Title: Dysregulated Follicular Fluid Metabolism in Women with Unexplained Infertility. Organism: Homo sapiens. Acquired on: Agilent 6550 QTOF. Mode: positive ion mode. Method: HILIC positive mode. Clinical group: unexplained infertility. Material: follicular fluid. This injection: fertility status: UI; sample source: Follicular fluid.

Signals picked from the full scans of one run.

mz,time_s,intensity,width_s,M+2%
247.1083,788,6.2e3,387,-
268.1014,788,5.9e3,22,-
270.0984,788,4.4e3,236,-
334.1426,788,3.6e3,26,-
510.2561,788,3.5e3,334,-
290.0795,788,3.2e3,17,-
295.1643,788,2.6e3,498,-
313.1408,788,2.1e3,322,-
452.2197,788,1.7e3,88,-
566.2991,788,1.3e3,50,-
264.0687,788,1.2e3,21,-
245.1285,788,1.2e3,40,-
121.0329,793,3.3e3,76,-
292.9470,793,3.1e3,282,-
429.1181,793,2.8e3,74,-
347.1381,793,2.3e3,21,-
338.8864,793,2.3e3,297,-
430.9292,793,2.0e3,39,-
152.0458,793,1.9e3,58,-
233.0819,793,1.8e3,109,-
100.0382,793,1.7e3,32,-
508.2400,793,1.7e3,244,-
200.0917,793,1.7e3,88,-
169.0949,793,1.4e3,155,-
455.2640,793,1.4e3,52,-
245.1257,793,1.3e3,106,-
438.2684,793,1.3e3,76,-
492.2781,793,1.1e3,106,-
234.9055,793,1.1e3,44,-
346.1402,796,8.5e3,236,-
361.0924,796,8.3e3,26,-
309.0950,796,5.7e3,287,-
133.0600,796,2.9e3,21,-
469.1308,796,2.3e3,47,-
417.1764,796,2.3e3,322,-
424.9141,796,2.2e3,35,-
293.1141,796,2.0e3,183,-
233.1119,796,1.9e3,18,-
141.0353,796,1.8e3,41,-
179.0525,796,1.7e3,96,-
